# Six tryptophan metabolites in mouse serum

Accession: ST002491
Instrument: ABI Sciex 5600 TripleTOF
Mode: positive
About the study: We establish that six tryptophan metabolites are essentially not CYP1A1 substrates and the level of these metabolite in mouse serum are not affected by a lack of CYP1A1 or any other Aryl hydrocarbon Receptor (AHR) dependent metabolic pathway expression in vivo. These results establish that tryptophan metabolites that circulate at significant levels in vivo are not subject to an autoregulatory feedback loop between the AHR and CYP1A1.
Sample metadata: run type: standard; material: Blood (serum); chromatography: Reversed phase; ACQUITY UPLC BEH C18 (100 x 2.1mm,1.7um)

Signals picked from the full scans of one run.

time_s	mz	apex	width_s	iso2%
492	285.883	9.3e1	34	-
492	286.921	9.0e1	39	-
492	225.912	7.4e1	13	-
492	324.207	6.6e1	21	-
492	213.149	5.6e1	41	-
492	69.011	4.9e1	28	-
495	202.216	8.8e2	8	-
495	123.080	1.8e2	13	-
495	183.075	1.6e2	16	-
495	53.844	1.5e2	26	-
495	301.076	1.2e2	39	-
495	56.155	1.2e2	18	-
495	279.159	1.2e2	8	-
495	536.164	1.1e2	13	-
495	303.884	1.1e2	60	-
495	348.889	1.1e2	21	-
495	237.111	1.0e2	62	-
495	179.105	1.0e2	41	-
495	110.008	1.0e2	16	-
495	134.080	8.9e1	137	-
495	235.171	8.8e1	13	-
495	239.163	8.1e1	21	-
495	125.092	7.5e1	28	-
495	219.174	7.1e1	41	-
495	313.883	6.8e1	23	-
495	125.986	6.4e1	91	-
495	303.116	5.0e1	23	-
497	291.115	9.3e1	31	-
497	215.128	5.6e1	36	-
500	343.108	4.9e2	10	-
500	213.110	2.3e2	21	-
500	373.182	1.9e2	18	-
500	786.605	1.6e2	21	-
500	269.135	8.7e1	49	-
500	285.129	7.3e1	31	-
500	153.092	5.6e1	13	-
505	251.124	8.9e1	65	-
505	125.964	6.0e1	26	-
505	148.076	4.3e1	23	-
510	280.099	7.1e1	23	-
510	77.343	5.1e1	23	-
510	457.268	4.3e1	21	-
510	354.286	4.3e1	10	-
513	331.210	6.5e2	16	-
513	309.227	1.6e2	21	-
513	329.194	1.1e2	16	-
513	332.096	8.3e1	62	-
513	386.153	8.3e1	16	-
513	235.168	8.0e1	23	-
513	205.084	7.9e1	34	-
513	325.161	5.9e1	16	-
513	279.118	5.5e1	18	-
513	88.075	3.8e1	41	-
513	121.968	3.1e1	26	-
516	184.115	7.8e2	8	-
516	217.956	2.7e2	8	-
516	358.202	2.5e2	13	-
516	323.148	1.9e2	13	-
516	143.088	1.7e2	8	-
516	241.885	1.5e2	13	-
516	417.208	1.5e2	21	-
516	261.132	1.0e2	26	-
516	351.098	9.8e1	26	-
516	296.862	8.9e1	26	-
516	91.055	7.1e1	67	-
516	139.077	4.8e1	21	-
518	191.104	2.3e2	23	-
518	199.131	7.5e1	21	-
518	295.854	5.7e1	34	-
518	61.008	5.3e1	119	-
518	332.280	3.7e1	21	-
521	293.856	1.2e2	36	-
521	309.127	9.4e1	28	-
523	55.008	2.1e2	31	-
523	123.116	5.0e1	28	-
526	371.102	9.9e1	41	-
526	313.904	9.2e1	54	-
526	286.924	7.1e1	23	-
526	353.159	5.3e1	10	-
528	303.118	1.9e2	26	-
528	363.081	1.2e2	31	-
528	142.963	1.2e2	28	-
528	209.115	9.8e1	49	-
528	247.096	9.7e1	23	-
528	140.995	6.8e1	23	-
528	370.838	6.1e1	28	-
528	184.885	5.7e1	21	-
528	69.011	5.2e1	54	-
528	87.923	3.5e1	31	-
531	417.167	4.7e2	13	-
531	255.059	2.3e2	80	-
531	355.112	2.0e2	16	-
531	138.978	1.6e2	8	-
531	98.998	6.8e1	18	-
531	197.079	5.9e1	31	-
531	265.144	5.2e1	34	-
534	253.141	2.3e2	21	-
534	167.107	2.1e2	21	-
534	305.163	1.7e2	18	-
534	301.161	1.4e2	18	-
534	215.128	1.3e2	21	-
534	141.068	1.2e2	39	-
534	67.022	1.0e2	13	-
534	109.100	9.8e1	16	-
534	371.318	9.5e1	39	-
534	351.101	9.2e1	23	-
534	393.210	8.9e1	16	-
534	290.861	8.4e1	18	-
534	72.081	7.6e1	57	-
534	102.093	6.6e1	10	-
534	68.495	4.5e1	13	-
534	181.929	4.2e1	23	-
536	249.185	2.2e2	65	-
536	275.892	1.2e2	21	-
536	225.915	1.1e2	13	-
536	414.268	1.1e2	78	-
536	279.159	1.1e2	47	-
536	201.072	9.2e1	34	-
536	269.136	7.6e1	41	-
536	205.088	6.2e1	26	-
536	59.049	4.4e1	36	-
536	56.049	4.3e1	31	-
536	137.059	4.3e1	34	-
539	787.601	4.2e2	18	-
539	275.163	1.9e2	10	-
539	183.099	1.7e2	21	-
539	123.081	1.6e2	10	-
539	311.146	1.4e2	28	-
539	129.051	1.2e2	13	-
539	250.187	1.1e2	23	-
539	139.112	1.1e2	21	-
539	139.987	1.0e2	21	-
539	183.073	9.0e1	8	-
539	310.116	8.7e1	41	-
539	137.096	8.2e1	23	-
539	349.058	8.0e1	34	-
539	288.921	7.9e1	28	-
539	257.149	7.5e1	18	-
539	88.075	5.5e1	54	-
539	136.061	5.4e1	41	-
539	307.152	5.4e1	16	-
539	191.068	5.4e1	34	-
539	91.505	5.2e1	31	-
539	121.100	3.2e1	21	-
541	52.005	3.9e1	47	-
541	183.138	3.7e1	21	-
541	74.059	3.7e1	34	-
544	321.125	3.5e2	18	-
544	55.007	2.4e2	41	-
544	336.130	8.5e1	23	-
547	350.066	7.6e1	26	-
547	265.178	4.9e1	16	-
549	252.159	1.2e2	16	-
549	457.265	7.5e1	21	-
549	177.090	6.7e1	73	-
549	207.137	5.0e1	60	-
552	610.182	9.2e1	23	-
552	437.232	7.8e1	13	-
552	177.054	3.5e1	16	-
552	199.132	3.0e1	21	-
552	120.968	2.9e1	18	-
554	341.033	6.3e2	16	-
554	125.965	7.7e1	57	-
554	187.110	5.8e1	36	-
554	271.152	5.7e1	18	-
554	323.147	5.3e1	16	-
554	160.962	4.7e1	26	-
554	225.147	4.0e1	16	-
554	212.880	3.5e1	16	-
557	349.188	1.0e2	18	-
557	295.851	6.8e1	26	-
557	158.095	5.9e1	47	-
557	367.172	5.8e1	16	-
557	239.159	3.9e1	16	-
560	761.588	1.0e2	13	-
560	271.116	6.0e1	16	-
560	117.959	5.1e1	36	-
560	151.111	4.3e1	21	-
562	353.158	1.1e2	21	-
562	285.882	8.8e1	28	-
562	213.148	8.7e1	26	-
562	253.179	8.5e1	23	-
562	178.123	6.7e1	41	-
562	204.096	6.4e1	31	-
562	309.170	6.3e1	10	-
562	225.110	4.9e1	23	-
562	79.997	4.5e1	47	-
562	199.168	4.0e1	28	-
565	393.295	1.1e2	31	-
565	229.141	7.9e1	31	-
565	256.078	5.6e1	26	-
565	235.168	5.1e1	36	-
565	221.115	4.1e1	26	-
567	349.182	1.6e2	16	-
567	235.131	8.9e1	60	-
567	85.994	4.1e1	16	-
567	98.997	3.9e1	21	-
570	190.933	4.7e2	197	-
570	236.166	2.6e2	18	-
570	114.970	2.1e2	10	-
